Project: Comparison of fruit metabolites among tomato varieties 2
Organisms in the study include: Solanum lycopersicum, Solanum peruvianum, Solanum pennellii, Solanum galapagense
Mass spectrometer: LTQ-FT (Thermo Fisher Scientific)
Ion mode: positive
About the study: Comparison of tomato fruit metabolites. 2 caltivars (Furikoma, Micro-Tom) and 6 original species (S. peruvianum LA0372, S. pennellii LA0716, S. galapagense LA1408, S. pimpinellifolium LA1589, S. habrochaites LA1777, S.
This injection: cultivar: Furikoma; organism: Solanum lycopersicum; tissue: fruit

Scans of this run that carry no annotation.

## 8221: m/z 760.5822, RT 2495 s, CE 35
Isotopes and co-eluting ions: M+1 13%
257.903 / 6; 345.394 / 5; 410.657 / 6; 455.393 / 8; 475.075 / 11; 477.466 / 14; 479.450 / 11; 497.541 / 7; 498.449 / 14; 503.361 / 8; 504.452 / 11; 526.892 / 5; 535.385 / 7; 537.592 / 10; 547.153 / 13; 575.357 / 100; 619.311 / 4; 662.451 / 12

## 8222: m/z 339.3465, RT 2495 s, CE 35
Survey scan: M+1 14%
128.165 / 2; 135.177 / 3; 142.132 / 2; 164.166 / 3; 178.152 / 2; 199.171 / 3; 213.243 / 2; 220.275 / 2; 227.219 / 3; 240.202 / 3; 241.285 / 4; 255.321 / 4; 304.238 / 71; 322.259 / 100

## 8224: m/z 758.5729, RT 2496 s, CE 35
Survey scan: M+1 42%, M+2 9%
453.414 / 22; 478.392 / 19; 490.175 / 19; 496.337 / 66; 497.534 / 8; 502.419 / 100; 520.332 / 5; 573.430 / 25; 575.359 / 27; 589.361 / 19; 638.184 / 13; 660.664 / 47; 725.574 / 31; 740.510 / 55

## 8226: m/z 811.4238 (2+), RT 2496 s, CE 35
308.207 / 3; 666.215 / 12; 666.979 / 4; 680.235 / 48; 680.970 / 12; 723.002 / 17; 728.060 / 7; 736.438 / 27; 737.052 / 100; 788.038 / 4; 788.679 / 18; 793.603 / 9; 1065.389 / 3; 1066.438 / 6; 1164.480 / 7; 1165.521 / 19; 1166.576 / 6; 1222.500 / 9

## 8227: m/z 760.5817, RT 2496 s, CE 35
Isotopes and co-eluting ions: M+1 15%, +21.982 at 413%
465.256 / 2; 478.519 / 3; 480.535 / 5; 498.330 / 5; 503.489 / 8; 504.682 / 2; 522.253 / 4; 552.451 / 2; 575.488 / 100; 577.574 / 2; 598.625 / 2; 618.280 / 4; 661.390 / 4; 662.669 / 3; 663.497 / 2; 742.304 / 3; 743.416 / 2

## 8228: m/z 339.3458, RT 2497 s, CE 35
128.132 / 2; 142.097 / 3; 149.172 / 4; 150.128 / 4; 156.120 / 2; 192.224 / 3; 198.210 / 3; 206.229 / 2; 212.182 / 3; 213.271 / 4; 220.196 / 2; 226.151 / 3; 227.261 / 3; 240.250 / 3; 241.251 / 4; 255.228 / 6; 304.298 / 71; 322.271 / 100

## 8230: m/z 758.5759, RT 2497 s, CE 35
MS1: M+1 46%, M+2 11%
478.428 / 76; 496.340 / 100; 502.367 / 60; 504.503 / 5; 575.572 / 12; 705.875 / 5; 723.634 / 18; 739.224 / 34; 740.686 / 5

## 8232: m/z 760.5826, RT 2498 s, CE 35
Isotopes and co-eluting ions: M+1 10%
461.159 / 6; 465.550 / 7; 479.282 / 6; 496.456 / 14; 497.381 / 8; 498.589 / 6; 502.234 / 7; 503.371 / 7; 504.492 / 8; 506.446 / 6; 553.821 / 10; 575.351 / 100; 577.047 / 9; 591.577 / 8; 668.721 / 11; 724.458 / 7; 729.002 / 7; 742.253 / 7

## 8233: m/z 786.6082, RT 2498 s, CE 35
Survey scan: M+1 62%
394.484 / 11; 450.553 / 11; 474.054 / 15; 478.183 / 28; 502.320 / 100; 503.228 / 38; 522.267 / 21; 524.510 / 52; 553.721 / 98; 600.200 / 12; 601.598 / 95; 645.355 / 33; 647.202 / 28; 650.161 / 11; 657.882 / 34; 688.459 / 13; 705.415 / 15; 768.477 / 25

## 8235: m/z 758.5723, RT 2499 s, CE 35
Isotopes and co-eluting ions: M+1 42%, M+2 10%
267.190 / 19; 478.393 / 41; 496.450 / 57; 502.346 / 100; 504.044 / 17; 573.362 / 16; 575.603 / 7; 617.297 / 4; 740.757 / 9

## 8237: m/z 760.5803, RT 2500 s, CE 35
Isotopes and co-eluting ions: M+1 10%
406.476 / 2; 453.315 / 2; 481.485 / 3; 498.274 / 7; 502.449 / 3; 503.466 / 5; 504.192 / 2; 504.820 / 5; 531.464 / 2; 575.479 / 100; 601.746 / 3; 605.343 / 4; 662.446 / 4; 725.411 / 4; 728.205 / 2; 742.213 / 4

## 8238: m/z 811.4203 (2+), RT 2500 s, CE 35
666.209 / 10; 666.948 / 4; 680.248 / 42; 681.031 / 13; 722.778 / 9; 723.575 / 4; 728.006 / 5; 736.934 / 100; 788.265 / 12; 788.983 / 7; 793.434 / 6; 794.124 / 4; 1066.515 / 6; 1164.596 / 9; 1165.575 / 13; 1166.481 / 4; 1221.632 / 3; 1222.528 / 6

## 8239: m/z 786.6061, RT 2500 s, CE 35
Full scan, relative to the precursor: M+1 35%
478.306 / 27; 502.487 / 64; 503.725 / 31; 504.528 / 23; 506.570 / 20; 520.785 / 10; 524.317 / 21; 554.197 / 65; 576.254 / 15; 601.495 / 100; 615.376 / 24; 645.414 / 36; 658.149 / 27; 674.370 / 21; 688.498 / 11; 740.542 / 16; 760.318 / 18; 768.148 / 72

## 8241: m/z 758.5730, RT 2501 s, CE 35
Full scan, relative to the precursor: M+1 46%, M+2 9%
478.399 / 84; 495.396 / 9; 496.467 / 52; 502.390 / 100; 503.341 / 6; 520.435 / 31; 575.474 / 31; 577.436 / 7; 596.568 / 8; 603.438 / 5; 614.221 / 3; 617.274 / 6; 621.118 / 16; 722.557 / 16; 739.814 / 6

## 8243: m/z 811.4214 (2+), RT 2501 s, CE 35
666.226 / 9; 680.187 / 47; 680.960 / 19; 722.776 / 9; 723.390 / 5; 728.448 / 5; 736.829 / 100; 737.624 / 22; 788.509 / 21; 793.426 / 5; 794.161 / 6; 995.495 / 3; 1065.428 / 3; 1066.359 / 6; 1164.474 / 7; 1165.482 / 17; 1166.548 / 5; 1222.504 / 8

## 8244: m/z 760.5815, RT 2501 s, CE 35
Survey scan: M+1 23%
440.419 / 3; 479.523 / 6; 480.932 / 2; 497.314 / 4; 498.541 / 7; 502.474 / 13; 503.356 / 7; 504.384 / 4; 575.464 / 100; 614.578 / 3; 644.558 / 2; 695.862 / 6; 742.409 / 3

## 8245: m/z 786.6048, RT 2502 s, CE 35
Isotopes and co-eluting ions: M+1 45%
478.195 / 33; 478.839 / 16; 502.275 / 100; 503.372 / 19; 524.149 / 23; 529.686 / 10; 545.134 / 13; 553.545 / 29; 554.428 / 34; 558.582 / 47; 601.302 / 61; 606.165 / 10; 657.762 / 29; 727.939 / 9; 739.686 / 12; 750.452 / 18; 767.634 / 11; 768.502 / 15

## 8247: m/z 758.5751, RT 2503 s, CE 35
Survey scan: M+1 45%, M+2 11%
331.266 / 3; 455.421 / 5; 478.398 / 32; 496.373 / 42; 501.912 / 9; 502.554 / 100; 503.327 / 12; 504.707 / 8; 520.352 / 4; 573.481 / 6; 575.603 / 8; 607.754 / 17; 739.617 / 5; 740.384 / 9

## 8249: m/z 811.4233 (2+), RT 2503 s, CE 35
666.192 / 13; 680.225 / 52; 680.979 / 14; 722.781 / 14; 723.529 / 6; 728.058 / 6; 736.745 / 100; 737.508 / 29; 788.289 / 16; 788.981 / 7; 793.681 / 13; 802.061 / 5; 1065.411 / 5; 1066.437 / 8; 1164.493 / 9; 1165.462 / 18; 1166.542 / 6; 1222.625 / 7

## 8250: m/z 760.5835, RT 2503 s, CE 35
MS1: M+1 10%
472.410 / 10; 478.302 / 8; 479.385 / 22; 480.337 / 22; 497.299 / 12; 498.547 / 17; 502.997 / 21; 504.681 / 10; 546.994 / 9; 574.839 / 6; 575.526 / 100; 605.239 / 7; 662.492 / 8; 670.501 / 11; 700.554 / 7; 718.904 / 5; 743.304 / 16; 744.078 / 5

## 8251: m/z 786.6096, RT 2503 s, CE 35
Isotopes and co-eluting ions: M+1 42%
478.446 / 56; 479.085 / 12; 500.512 / 16; 502.463 / 100; 503.353 / 41; 506.533 / 27; 524.357 / 15; 553.865 / 49; 601.444 / 57; 621.530 / 13; 623.040 / 16; 644.976 / 17; 645.762 / 19; 657.428 / 31; 658.135 / 12; 768.340 / 45; 769.279 / 24; 771.053 / 20

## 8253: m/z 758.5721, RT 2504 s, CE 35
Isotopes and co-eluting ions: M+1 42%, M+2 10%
443.263 / 18; 478.366 / 86; 494.294 / 21; 496.130 / 79; 501.853 / 17; 502.485 / 100; 504.357 / 29; 575.479 / 60; 660.561 / 53; 683.440 / 34; 740.487 / 21

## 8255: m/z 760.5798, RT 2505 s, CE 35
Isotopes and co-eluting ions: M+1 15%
333.139 / 3; 420.458 / 3; 497.278 / 3; 502.435 / 4; 503.507 / 3; 504.418 / 5; 521.235 / 4; 531.395 / 5; 575.384 / 100; 577.470 / 3; 742.378 / 3

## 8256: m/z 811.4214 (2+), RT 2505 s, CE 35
665.770 / 2; 666.501 / 9; 680.388 / 49; 722.930 / 12; 727.730 / 3; 728.570 / 5; 736.918 / 100; 737.872 / 4; 788.526 / 16; 793.203 / 3; 794.000 / 6; 802.188 / 3; 1065.401 / 2; 1066.482 / 6; 1164.449 / 7; 1165.516 / 13; 1166.555 / 4; 1222.531 / 6

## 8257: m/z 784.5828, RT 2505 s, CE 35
478.415 / 36; 479.320 / 8; 502.351 / 100; 503.542 / 29; 506.486 / 12; 522.287 / 13; 524.533 / 17; 548.119 / 25; 553.649 / 17; 554.672 / 30; 575.410 / 17; 601.592 / 61; 645.438 / 21; 647.215 / 25; 658.182 / 15; 737.021 / 9; 767.420 / 9; 768.502 / 37

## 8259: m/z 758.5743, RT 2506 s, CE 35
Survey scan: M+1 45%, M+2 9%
478.446 / 52; 496.454 / 100; 502.408 / 82; 573.697 / 13; 575.622 / 19; 579.875 / 14; 633.013 / 8; 655.025 / 8; 740.395 / 5

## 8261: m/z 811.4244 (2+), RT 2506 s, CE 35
666.294 / 17; 680.245 / 49; 681.018 / 16; 722.842 / 16; 723.510 / 5; 728.137 / 5; 736.796 / 100; 737.432 / 35; 788.298 / 18; 789.008 / 9; 793.543 / 11; 802.131 / 6; 1066.532 / 11; 1164.635 / 10; 1165.583 / 20; 1166.529 / 7; 1221.552 / 5; 1222.451 / 8

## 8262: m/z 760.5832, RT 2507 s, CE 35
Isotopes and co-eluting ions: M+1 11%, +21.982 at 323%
393.397 / 4; 420.441 / 3; 441.237 / 4; 478.367 / 9; 479.384 / 8; 491.822 / 5; 497.090 / 25; 498.436 / 20; 503.445 / 15; 504.340 / 5; 505.392 / 8; 522.422 / 17; 573.572 / 3; 575.524 / 100; 576.898 / 19; 588.570 / 5; 598.548 / 6; 662.576 / 8

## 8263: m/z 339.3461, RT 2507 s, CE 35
136.148 / 3; 149.179 / 5; 156.140 / 3; 163.208 / 3; 164.128 / 4; 178.207 / 4; 192.239 / 4; 198.194 / 2; 199.237 / 3; 206.245 / 3; 212.194 / 3; 213.232 / 2; 220.250 / 2; 226.229 / 3; 234.281 / 2; 241.226 / 4; 304.286 / 75; 322.309 / 100

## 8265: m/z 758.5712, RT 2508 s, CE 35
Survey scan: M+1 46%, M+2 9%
354.242 / 4; 443.307 / 7; 478.454 / 23; 494.328 / 9; 496.149 / 100; 501.705 / 16; 502.523 / 41; 504.582 / 9; 575.381 / 23; 585.453 / 3; 617.564 / 8; 638.272 / 18; 737.222 / 4; 740.369 / 4

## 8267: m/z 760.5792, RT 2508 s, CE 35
478.201 / 5; 480.055 / 5; 496.282 / 2; 498.466 / 2; 502.238 / 3; 503.503 / 8; 504.266 / 3; 536.984 / 3; 575.445 / 100; 619.548 / 3; 733.388 / 4; 742.729 / 3

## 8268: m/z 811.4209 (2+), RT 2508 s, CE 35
665.949 / 3; 666.615 / 9; 680.372 / 45; 722.769 / 9; 723.501 / 3; 728.255 / 6; 736.917 / 100; 737.905 / 3; 788.506 / 19; 793.682 / 9; 995.437 / 3; 1065.427 / 4; 1066.449 / 5; 1164.425 / 6; 1165.508 / 18; 1166.563 / 5; 1221.564 / 3; 1222.515 / 5

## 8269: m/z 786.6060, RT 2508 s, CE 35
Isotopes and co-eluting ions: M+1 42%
388.423 / 13; 447.984 / 17; 478.497 / 93; 502.290 / 61; 506.129 / 17; 524.418 / 59; 529.175 / 16; 530.288 / 30; 553.297 / 33; 554.067 / 100; 574.331 / 22; 575.885 / 21; 601.571 / 54; 603.439 / 15; 624.519 / 16; 643.190 / 11; 645.814 / 41; 768.301 / 30

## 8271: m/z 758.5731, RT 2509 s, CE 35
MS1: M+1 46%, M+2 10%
281.320 / 3; 478.337 / 16; 496.401 / 78; 502.292 / 100; 504.357 / 11; 520.578 / 12; 575.560 / 9; 629.521 / 29; 660.390 / 9; 740.584 / 7

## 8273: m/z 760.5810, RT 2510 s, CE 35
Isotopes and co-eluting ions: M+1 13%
421.309 / 4; 459.448 / 5; 479.358 / 15; 497.693 / 7; 498.368 / 18; 503.500 / 12; 504.266 / 6; 521.111 / 5; 535.122 / 9; 553.386 / 8; 575.544 / 100; 576.563 / 11; 598.512 / 5; 601.654 / 13; 605.604 / 11; 662.722 / 26; 704.579 / 7; 751.741 / 8

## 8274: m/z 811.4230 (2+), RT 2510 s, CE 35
666.222 / 19; 666.881 / 4; 680.247 / 53; 680.975 / 17; 723.001 / 23; 728.006 / 6; 736.740 / 100; 737.491 / 50; 788.486 / 25; 793.915 / 10; 995.604 / 4; 1065.484 / 7; 1066.452 / 8; 1164.460 / 13; 1165.486 / 19; 1166.495 / 6; 1221.545 / 4; 1222.646 / 11

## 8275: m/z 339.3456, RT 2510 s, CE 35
109.113 / 3; 111.146 / 5; 135.165 / 4; 156.113 / 3; 164.197 / 4; 177.140 / 4; 178.231 / 4; 192.218 / 4; 213.246 / 4; 226.194 / 3; 227.191 / 4; 241.300 / 6; 248.203 / 3; 255.294 / 7; 269.305 / 5; 283.214 / 5; 304.271 / 100; 321.733 / 27

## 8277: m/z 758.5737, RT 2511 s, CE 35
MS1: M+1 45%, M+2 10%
474.080 / 8; 478.477 / 76; 494.398 / 13; 496.290 / 100; 502.427 / 95; 504.569 / 17; 520.241 / 18; 573.377 / 20; 575.400 / 22; 607.884 / 8; 660.490 / 14; 728.483 / 23; 740.357 / 27

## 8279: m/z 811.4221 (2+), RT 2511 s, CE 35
666.491 / 15; 680.231 / 47; 681.022 / 17; 722.770 / 17; 723.482 / 5; 727.805 / 6; 728.628 / 5; 736.771 / 100; 737.532 / 35; 788.534 / 30; 793.651 / 11; 802.051 / 6; 995.556 / 5; 1066.515 / 9; 1164.530 / 8; 1165.565 / 17; 1166.513 / 5; 1222.563 / 7

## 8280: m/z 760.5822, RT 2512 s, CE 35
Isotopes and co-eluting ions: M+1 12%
477.778 / 3; 479.462 / 3; 497.293 / 3; 498.311 / 4; 502.551 / 6; 504.177 / 20; 553.721 / 8; 575.402 / 100; 576.018 / 3; 588.292 / 2; 606.616 / 3; 619.727 / 3; 729.188 / 3; 743.487 / 2

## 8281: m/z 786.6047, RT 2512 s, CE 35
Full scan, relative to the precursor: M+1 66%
479.400 / 14; 502.450 / 92; 503.411 / 23; 504.367 / 10; 506.453 / 19; 524.339 / 20; 548.773 / 15; 553.497 / 54; 554.270 / 18; 562.076 / 18; 585.407 / 10; 601.457 / 100; 624.457 / 17; 651.197 / 10; 658.044 / 21; 740.764 / 20; 750.442 / 10; 768.462 / 19

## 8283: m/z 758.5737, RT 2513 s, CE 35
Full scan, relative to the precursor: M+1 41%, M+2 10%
347.331 / 13; 395.797 / 23; 478.267 / 26; 496.411 / 57; 502.542 / 100; 503.197 / 13; 573.443 / 8; 575.892 / 19; 603.258 / 12; 617.211 / 9; 633.539 / 8; 712.453 / 10

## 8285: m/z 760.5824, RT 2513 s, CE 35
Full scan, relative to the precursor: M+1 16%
281.011 / 3; 282.937 / 5; 352.895 / 5; 478.389 / 6; 479.400 / 5; 480.303 / 3; 496.120 / 9; 497.382 / 16; 503.452 / 11; 504.331 / 3; 564.037 / 9; 575.479 / 100; 600.542 / 4; 605.466 / 4; 619.542 / 3; 657.305 / 7; 728.307 / 4; 742.537 / 6

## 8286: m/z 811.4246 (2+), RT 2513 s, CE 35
666.262 / 10; 667.045 / 4; 680.233 / 39; 681.013 / 12; 722.783 / 9; 723.690 / 4; 728.164 / 5; 736.905 / 100; 737.830 / 6; 788.336 / 14; 789.065 / 6; 793.568 / 5; 802.124 / 4; 1066.458 / 7; 1164.482 / 5; 1165.471 / 17; 1166.440 / 6; 1222.629 / 6

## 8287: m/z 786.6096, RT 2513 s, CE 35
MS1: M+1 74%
420.419 / 12; 478.568 / 21; 479.397 / 18; 502.322 / 100; 503.449 / 38; 504.313 / 27; 506.364 / 15; 521.934 / 15; 524.621 / 17; 554.314 / 20; 560.171 / 7; 575.266 / 10; 601.372 / 58; 602.033 / 6; 644.515 / 12; 645.560 / 19; 658.216 / 8; 768.274 / 19

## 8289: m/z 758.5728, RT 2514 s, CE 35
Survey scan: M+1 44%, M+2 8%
319.334 / 16; 358.342 / 19; 419.080 / 16; 478.277 / 73; 496.401 / 76; 502.467 / 100; 557.635 / 27; 575.487 / 32; 660.360 / 44

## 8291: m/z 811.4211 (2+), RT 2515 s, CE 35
666.444 / 10; 671.573 / 3; 680.359 / 49; 722.789 / 11; 723.451 / 5; 728.285 / 5; 736.959 / 100; 737.954 / 5; 788.312 / 18; 788.957 / 4; 793.747 / 8; 995.507 / 3; 1065.468 / 3; 1066.437 / 8; 1164.459 / 7; 1165.475 / 15; 1166.536 / 4; 1222.552 / 7

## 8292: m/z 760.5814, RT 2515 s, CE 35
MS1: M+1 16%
477.450 / 7; 479.518 / 6; 480.453 / 7; 496.415 / 6; 497.481 / 11; 502.597 / 6; 503.501 / 6; 504.431 / 9; 521.407 / 11; 535.781 / 5; 575.393 / 100; 577.450 / 8; 605.864 / 9; 644.271 / 12; 657.847 / 6; 682.797 / 5; 695.896 / 8; 742.259 / 13

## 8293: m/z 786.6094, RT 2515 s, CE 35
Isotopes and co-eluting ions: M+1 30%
478.348 / 39; 496.343 / 7; 502.348 / 100; 503.351 / 42; 506.515 / 20; 524.282 / 15; 553.689 / 48; 575.496 / 9; 576.973 / 9; 599.388 / 13; 601.482 / 68; 645.478 / 32; 657.427 / 20; 658.194 / 8; 674.924 / 16; 688.512 / 9; 754.577 / 11; 768.407 / 48

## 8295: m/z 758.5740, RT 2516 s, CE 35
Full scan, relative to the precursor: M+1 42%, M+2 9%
443.208 / 10; 476.199 / 3; 478.425 / 49; 496.350 / 62; 502.448 / 100; 570.363 / 13; 575.470 / 9; 616.846 / 4; 650.218 / 9

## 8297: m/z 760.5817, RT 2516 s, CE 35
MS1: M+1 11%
249.173 / 3; 371.371 / 5; 448.508 / 3; 477.080 / 3; 478.240 / 10; 479.391 / 4; 480.724 / 4; 497.424 / 6; 498.187 / 3; 502.229 / 6; 503.498 / 11; 504.503 / 9; 547.534 / 4; 552.424 / 4; 575.576 / 100; 602.512 / 3; 609.025 / 3; 662.538 / 9

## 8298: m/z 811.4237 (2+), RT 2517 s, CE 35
666.253 / 11; 680.394 / 51; 722.852 / 10; 723.496 / 3; 728.116 / 6; 736.447 / 21; 737.069 / 100; 788.494 / 24; 793.347 / 3; 794.122 / 6; 802.135 / 4; 1065.344 / 4; 1066.439 / 8; 1164.538 / 6; 1165.521 / 18; 1166.556 / 6; 1222.499 / 10; 1223.596 / 3

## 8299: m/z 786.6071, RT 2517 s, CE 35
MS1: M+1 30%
478.520 / 37; 502.292 / 68; 503.358 / 26; 524.332 / 32; 553.417 / 82; 575.823 / 10; 601.453 / 100; 603.522 / 10; 621.271 / 9; 624.341 / 7; 637.345 / 9; 644.876 / 7; 645.638 / 21; 730.037 / 9; 734.305 / 7; 741.552 / 10; 768.518 / 19; 769.953 / 6

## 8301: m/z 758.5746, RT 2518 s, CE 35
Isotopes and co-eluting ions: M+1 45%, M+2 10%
313.014 / 5; 442.997 / 4; 453.317 / 7; 496.325 / 30; 502.389 / 100; 520.095 / 3; 573.843 / 8; 575.729 / 6; 617.620 / 3; 733.318 / 5; 740.386 / 6

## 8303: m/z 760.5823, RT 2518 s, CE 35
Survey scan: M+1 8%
403.361 / 5; 419.125 / 3; 436.487 / 6; 479.361 / 6; 480.377 / 10; 496.347 / 16; 497.331 / 19; 498.505 / 15; 503.474 / 13; 504.247 / 25; 520.471 / 3; 549.543 / 3; 575.496 / 100; 576.784 / 7; 577.669 / 20; 597.788 / 7; 662.595 / 4; 742.533 / 3

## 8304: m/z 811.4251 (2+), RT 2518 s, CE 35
665.967 / 8; 666.601 / 13; 680.250 / 69; 680.982 / 22; 722.861 / 16; 723.500 / 5; 727.699 / 5; 736.749 / 100; 737.397 / 46; 788.523 / 27; 793.294 / 5; 794.063 / 7; 1065.541 / 7; 1066.526 / 9; 1164.585 / 9; 1165.538 / 19; 1166.514 / 9; 1222.532 / 12

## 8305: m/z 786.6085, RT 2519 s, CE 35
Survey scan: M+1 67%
349.323 / 10; 476.171 / 15; 478.321 / 51; 496.683 / 11; 502.293 / 100; 503.287 / 60; 506.344 / 34; 524.564 / 20; 553.776 / 21; 554.479 / 25; 578.540 / 11; 587.751 / 11; 601.509 / 82; 645.830 / 16; 728.497 / 19; 740.895 / 16; 750.476 / 10; 768.382 / 15

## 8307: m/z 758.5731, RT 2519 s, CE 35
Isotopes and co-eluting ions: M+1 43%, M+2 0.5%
467.419 / 8; 475.574 / 5; 478.565 / 22; 496.337 / 87; 502.315 / 100; 573.625 / 29; 575.727 / 10; 597.591 / 11; 713.372 / 19

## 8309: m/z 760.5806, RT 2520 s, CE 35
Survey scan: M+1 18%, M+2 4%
304.367 / 3; 319.318 / 4; 455.283 / 3; 478.358 / 2; 480.474 / 4; 502.835 / 7; 503.551 / 10; 504.414 / 10; 506.360 / 2; 547.241 / 8; 559.681 / 5; 575.392 / 100; 644.576 / 2

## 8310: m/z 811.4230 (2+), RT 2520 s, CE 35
666.212 / 12; 680.000 / 22; 680.629 / 37; 722.784 / 11; 723.416 / 4; 728.130 / 4; 736.414 / 24; 737.045 / 100; 737.935 / 6; 788.308 / 14; 788.927 / 7; 793.541 / 10; 802.256 / 4; 1066.452 / 7; 1164.688 / 10; 1165.532 / 18; 1166.493 / 6; 1222.555 / 8

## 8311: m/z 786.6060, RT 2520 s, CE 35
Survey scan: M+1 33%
254.147 / 10; 379.695 / 13; 478.264 / 17; 502.306 / 100; 503.426 / 45; 504.674 / 15; 506.502 / 20; 508.369 / 12; 524.674 / 15; 553.726 / 41; 554.656 / 11; 575.387 / 15; 601.150 / 35; 601.815 / 19; 609.380 / 9; 645.409 / 21; 657.876 / 16; 688.484 / 14

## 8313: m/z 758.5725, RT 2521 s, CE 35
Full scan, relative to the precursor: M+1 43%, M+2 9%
419.203 / 4; 478.538 / 5; 496.005 / 20; 502.417 / 100; 520.196 / 30; 575.439 / 13; 608.960 / 6; 735.133 / 20

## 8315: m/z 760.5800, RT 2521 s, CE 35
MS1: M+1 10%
371.401 / 3; 429.106 / 3; 479.349 / 3; 480.416 / 6; 481.289 / 2; 496.316 / 3; 497.462 / 7; 503.388 / 9; 504.302 / 6; 521.181 / 3; 546.859 / 6; 575.553 / 100; 577.219 / 2; 605.579 / 3; 617.022 / 2; 642.391 / 7; 644.287 / 2; 742.340 / 2

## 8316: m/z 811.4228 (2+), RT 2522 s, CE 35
666.151 / 11; 680.238 / 47; 681.028 / 15; 722.781 / 11; 723.556 / 5; 728.356 / 5; 736.773 / 100; 737.496 / 32; 788.306 / 17; 789.016 / 7; 793.589 / 9; 801.986 / 4; 1066.577 / 5; 1164.547 / 7; 1165.487 / 17; 1166.563 / 8; 1221.554 / 5; 1222.551 / 8

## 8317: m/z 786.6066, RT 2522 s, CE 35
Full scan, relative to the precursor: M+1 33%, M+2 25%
478.301 / 49; 496.419 / 19; 502.429 / 100; 503.533 / 21; 504.587 / 28; 506.447 / 19; 519.423 / 16; 524.312 / 32; 532.549 / 15; 554.114 / 70; 556.630 / 15; 601.425 / 80; 603.847 / 18; 657.954 / 14; 688.905 / 16; 714.644 / 15; 758.538 / 22; 768.132 / 23

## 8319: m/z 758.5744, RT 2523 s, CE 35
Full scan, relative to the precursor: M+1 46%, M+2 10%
478.390 / 72; 479.071 / 9; 496.245 / 100; 502.277 / 74; 520.267 / 17; 573.345 / 23; 575.621 / 23; 577.957 / 7; 616.226 / 23; 617.653 / 31

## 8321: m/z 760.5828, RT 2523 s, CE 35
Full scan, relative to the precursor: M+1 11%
315.114 / 9; 478.386 / 14; 480.219 / 15; 495.059 / 11; 497.692 / 8; 503.394 / 20; 504.309 / 22; 521.421 / 10; 548.263 / 7; 564.106 / 14; 567.391 / 5; 575.475 / 100; 598.597 / 11; 630.300 / 7; 642.958 / 7; 660.385 / 13; 662.391 / 15; 670.981 / 5

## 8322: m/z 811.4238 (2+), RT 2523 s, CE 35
666.381 / 16; 679.876 / 10; 680.640 / 47; 722.945 / 14; 727.823 / 3; 728.450 / 3; 736.332 / 12; 737.018 / 100; 788.536 / 17; 793.333 / 5; 794.057 / 5; 802.095 / 3; 1065.417 / 3; 1066.443 / 7; 1164.428 / 6; 1165.537 / 15; 1166.600 / 4; 1222.591 / 8

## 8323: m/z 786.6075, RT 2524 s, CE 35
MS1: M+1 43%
238.173 / 6; 268.154 / 11; 369.885 / 10; 478.362 / 41; 500.004 / 19; 502.348 / 100; 503.453 / 23; 504.475 / 8; 506.357 / 27; 524.356 / 16; 530.108 / 7; 554.110 / 52; 573.586 / 9; 601.499 / 85; 603.705 / 7; 645.584 / 38; 657.348 / 13; 768.325 / 25

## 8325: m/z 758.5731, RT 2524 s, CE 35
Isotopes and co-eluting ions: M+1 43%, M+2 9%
453.528 / 18; 456.437 / 10; 477.105 / 7; 478.391 / 50; 496.369 / 34; 502.338 / 100; 520.227 / 70; 572.466 / 13; 575.688 / 15; 616.376 / 11; 741.030 / 57

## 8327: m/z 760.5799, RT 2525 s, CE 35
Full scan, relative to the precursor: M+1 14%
375.114 / 5; 431.409 / 4; 462.123 / 4; 478.461 / 5; 480.189 / 4; 496.702 / 10; 497.537 / 8; 498.266 / 4; 503.239 / 4; 504.065 / 6; 561.087 / 3; 575.476 / 100; 577.271 / 5; 678.773 / 5; 693.778 / 3; 713.373 / 4; 728.575 / 6; 743.201 / 2

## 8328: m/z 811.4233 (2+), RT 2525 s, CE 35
666.167 / 10; 666.957 / 4; 680.214 / 47; 681.014 / 16; 722.770 / 12; 728.108 / 9; 736.778 / 100; 737.488 / 34; 788.265 / 21; 788.990 / 11; 793.729 / 11; 995.441 / 5; 1065.455 / 5; 1066.606 / 8; 1164.458 / 7; 1165.523 / 21; 1166.466 / 5; 1222.606 / 9

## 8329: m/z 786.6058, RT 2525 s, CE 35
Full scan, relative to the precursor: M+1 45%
478.319 / 35; 479.382 / 16; 502.342 / 100; 503.564 / 37; 506.203 / 16; 524.128 / 17; 553.818 / 50; 554.631 / 23; 601.377 / 42; 603.762 / 10; 645.364 / 14; 646.283 / 15; 657.608 / 30; 688.576 / 11; 697.798 / 7; 711.170 / 8; 722.032 / 10; 768.399 / 30

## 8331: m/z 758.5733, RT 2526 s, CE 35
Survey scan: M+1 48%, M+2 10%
314.377 / 14; 395.314 / 5; 422.464 / 18; 455.156 / 4; 478.505 / 12; 488.504 / 7; 496.386 / 88; 502.393 / 100; 575.352 / 19; 578.400 / 4; 594.735 / 8; 673.018 / 17
